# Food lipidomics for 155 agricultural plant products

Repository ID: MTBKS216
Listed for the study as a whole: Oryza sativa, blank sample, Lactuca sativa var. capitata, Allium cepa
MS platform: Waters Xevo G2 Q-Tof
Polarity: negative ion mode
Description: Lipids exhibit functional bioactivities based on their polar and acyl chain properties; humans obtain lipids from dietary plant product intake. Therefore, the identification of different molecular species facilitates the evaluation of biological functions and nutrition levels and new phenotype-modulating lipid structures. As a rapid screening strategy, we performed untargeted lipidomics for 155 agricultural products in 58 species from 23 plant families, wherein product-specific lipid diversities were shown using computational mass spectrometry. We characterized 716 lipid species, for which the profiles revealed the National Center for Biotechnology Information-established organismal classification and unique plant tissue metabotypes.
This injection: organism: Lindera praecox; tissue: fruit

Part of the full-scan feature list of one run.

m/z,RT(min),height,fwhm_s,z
670.455,10.76,3.6e2,3,-
121.041,10.76,2.3e2,2,-
732.439,10.76,2.2e2,3,-
195.809,10.76,1.8e2,4,-
101.935,10.77,2.1e2,6,-
157.930,10.77,1.9e2,2,-
286.755,10.77,1.8e2,1,-
694.462,10.77,3.7e2,3,-
146.966,10.79,3.8e2,4,-
757.454,10.79,1.6e2,3,-
136.051,10.79,2.7e2,2,-
299.201,10.80,6.8e2,2,-
146.880,10.80,2.3e2,2,-
159.979,10.80,2.0e2,5,-
699.499,10.81,2.2e2,2,-
669.449,10.81,6.8e2,4,-
693.452,10.81,5.7e2,5,-
134.036,10.81,2.7e2,6,-
756.452,10.81,2.8e2,2,-
146.960,10.81,1.6e2,2,-
219.852,10.82,1.8e2,2,-
142.883,10.83,3.1e2,8,-
182.833,10.83,2.5e2,2,-
694.444,10.84,1.8e2,3,-
732.437,10.84,2.3e2,3,-
146.964,10.84,3.4e2,4,-
182.838,10.84,2.4e2,3,-
756.439,10.85,4.3e2,2,-
146.880,10.85,2.6e2,1,-
696.470,10.86,4.4e2,1,-
669.449,10.87,4.5e2,8,-
195.808,10.87,3.3e2,1,-
673.473,10.87,2.7e2,4,-
219.848,10.88,3.0e2,4,-
197.809,10.88,2.3e2,2,-
698.469,10.88,3.8e2,2,-
162.897,10.88,1.6e2,2,-
134.894,10.89,3.6e2,1,-
101.934,10.89,1.8e2,3,-
756.447,10.89,4.3e2,3,-
756.479,10.89,1.7e2,2,-
780.445,10.89,1.7e2,3,-
134.032,10.89,1.6e2,2,-
696.478,10.90,6.7e2,2,-
319.228,10.90,3.6e2,1,-
182.841,10.90,1.7e2,2,-
142.877,10.91,3.3e2,3,-
320.719,10.92,4.6e2,6,-
197.811,10.92,2.4e2,2,-
146.968,10.92,4.0e2,3,-
133.041,10.92,2.3e2,1,-
734.436,10.93,4.5e2,1,-
758.465,10.93,2.0e2,5,-
739.456,10.93,1.9e2,2,-
320.715,10.94,2.3e2,2,-
101.932,10.94,1.8e2,2,-
124.050,10.95,3.6e2,1,-
187.937,10.96,2.1e2,2,-
756.443,10.96,2.9e2,2,-
144.878,10.97,2.6e2,2,-
734.467,10.97,2.9e2,4,-
320.717,10.98,2.9e2,4,-
783.589,10.98,1.8e2,2,-
115.920,10.98,1.8e2,2,-
107.024,10.98,1.5e2,2,-
753.416,10.99,1.6e2,4,-
219.844,10.99,3.1e2,3,-
195.811,10.99,2.6e2,2,-
699.491,10.99,1.8e2,4,-
300.202,10.99,1.6e2,2,-
673.479,11.00,5.2e2,2,-
144.880,11.01,5.2e2,3,-
106.041,11.01,2.2e2,2,-
669.456,11.02,6.0e2,3,-
109.038,11.02,5.1e2,3,-
134.038,11.02,2.7e2,2,-
142.886,11.02,5.5e2,2,-
734.451,11.02,3.7e2,3,-
693.452,11.03,4.2e2,8,-
669.447,11.04,6.0e2,4,1
142.882,11.04,3.0e2,3,-
729.421,11.04,2.7e2,1,-
101.934,11.04,2.2e2,3,-
146.965,11.04,4.0e2,2,-
146.969,11.05,4.8e2,2,-
123.059,11.05,2.3e2,2,-
299.204,11.05,5.5e2,5,-
756.446,11.05,4.5e2,3,1
753.413,11.05,1.5e2,2,-
673.482,11.06,5.2e2,5,-
697.494,11.06,5.0e2,2,-
109.041,11.06,7.2e2,3,-
121.038,11.06,2.2e2,1,-
758.458,11.07,2.7e2,3,-
142.882,11.09,2.7e2,1,-
195.808,11.09,2.5e2,4,-
162.894,11.09,1.6e2,3,-
159.975,11.10,3.1e2,2,-
324.715,11.10,2.0e2,2,-
320.713,11.11,3.8e2,3,-
